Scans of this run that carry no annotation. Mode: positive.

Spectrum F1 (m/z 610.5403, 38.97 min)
strong (>30%): 355.058
medium (5-30%): 575.479 298.889 313.115 337.284 311.328 368.238 239.019 299.245 72.953 284.835 221.238 339.177 285.164 557.565 334.682
weak (<5%): 468.571 344.989 419.005 354.422 97.021 373.193

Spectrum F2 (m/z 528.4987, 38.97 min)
strong (>30%): 102.089
medium (5-30%): 104.052 85.108 184.042

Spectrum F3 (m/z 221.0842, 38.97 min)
strong (>30%): 149.051
medium (5-30%): 91.035 72.972 177.052 209.060 93.010 75.070 56.960 121.096 44.948
weak (<5%): 138.995

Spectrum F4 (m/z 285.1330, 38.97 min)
strong (>30%): 56.986 269.018 99.067 144.044 54.935 87.984 142.069 142.994 70.988
medium (5-30%): 95.077 266.974 109.065 69.077 62.916 243.137 83.001 159.819 270.996 149.057 201.216 81.008 124.897 67.027 116.962 89.033 161.061 97.004 84.097

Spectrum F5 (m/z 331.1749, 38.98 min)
strong (>30%): 98.951
medium (5-30%): 228.878 108.023 270.912 90.987 313.081 95.019 177.017 81.004 121.046 71.013 148.910 85.064 247.027 161.095 175.068 117.038 271.264 91.975 109.090 224.228 133.132
weak (<5%): 137.154 288.859 106.887 289.238

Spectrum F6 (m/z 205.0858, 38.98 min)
strong (>30%): 150.036 178.013 135.038 148.965 188.196 119.027 122.036 163.108 159.956
medium (5-30%): 191.211 69.000 136.067 107.023 125.076 163.859 88.026 164.849 86.926 146.022 81.092 120.026 124.110 93.065 95.998 111.069 158.096 188.926 120.969

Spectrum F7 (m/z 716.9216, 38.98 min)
strong (>30%): 511.903 427.719 385.690 469.820 579.922 607.037 515.979 357.701 400.794 470.153 565.615 442.770 543.919 564.896 426.794
medium (5-30%): 593.091 441.700 542.766 401.850 522.934 468.842 537.895 516.936 494.853 485.074 184.230 527.939 384.696

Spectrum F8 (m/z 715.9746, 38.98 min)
strong (>30%): 512.847 386.764 428.931 608.046 485.808 580.848 400.688 523.739 471.222 544.815 443.825 470.820 401.768
medium (5-30%): 358.731 538.861 384.807 565.865 426.862 495.668 566.898 516.828 524.101 581.275 356.861 479.836 427.982 183.966 428.493

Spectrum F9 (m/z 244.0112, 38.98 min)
strong (>30%): 115.074 69.076
medium (5-30%): 161.944 54.999 111.150 83.089 109.106 112.090 97.043 73.082 217.997 71.019 141.118 145.927 98.992 172.105 100.022 128.945
weak (<5%): 119.087 84.969 169.015 228.142 149.122 187.994 190.150 143.996

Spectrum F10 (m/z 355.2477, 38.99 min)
strong (>30%): 284.973 73.034 91.015
medium (5-30%): 56.965 249.137 268.958 267.058 277.176 165.115 221.041 231.174 149.159 97.025 94.960 151.024 70.983
weak (<5%): 109.126 175.088 84.961 161.142 121.071

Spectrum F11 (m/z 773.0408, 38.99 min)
strong (>30%): 238.997 508.017 184.098 295.115 465.825 224.988 221.212 712.991 240.120 299.045
medium (5-30%): 539.871 166.993 423.858 561.797 226.056 511.826 588.922 313.117 480.876 729.795 222.153 148.965 299.764 576.170 369.082 438.708 575.772 549.839

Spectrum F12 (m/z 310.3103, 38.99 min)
strong (>30%): 58.901 100.999 57.046 97.100 83.035 68.988
medium (5-30%): 59.977 135.080 265.258 121.105 209.202 123.088 80.983 100.137 275.167 70.971 149.007 111.095 293.200 85.112 66.909 249.864 219.058 113.929 123.985 212.056 142.142 139.168

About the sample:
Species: Homo sapiens
Mass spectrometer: Orbitrap Eclipse
Study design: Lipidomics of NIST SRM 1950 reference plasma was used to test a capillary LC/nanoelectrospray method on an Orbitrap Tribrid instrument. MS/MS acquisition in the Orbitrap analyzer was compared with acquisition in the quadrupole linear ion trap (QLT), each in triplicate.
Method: MS/MS in quadrupole linear ion trap
Material: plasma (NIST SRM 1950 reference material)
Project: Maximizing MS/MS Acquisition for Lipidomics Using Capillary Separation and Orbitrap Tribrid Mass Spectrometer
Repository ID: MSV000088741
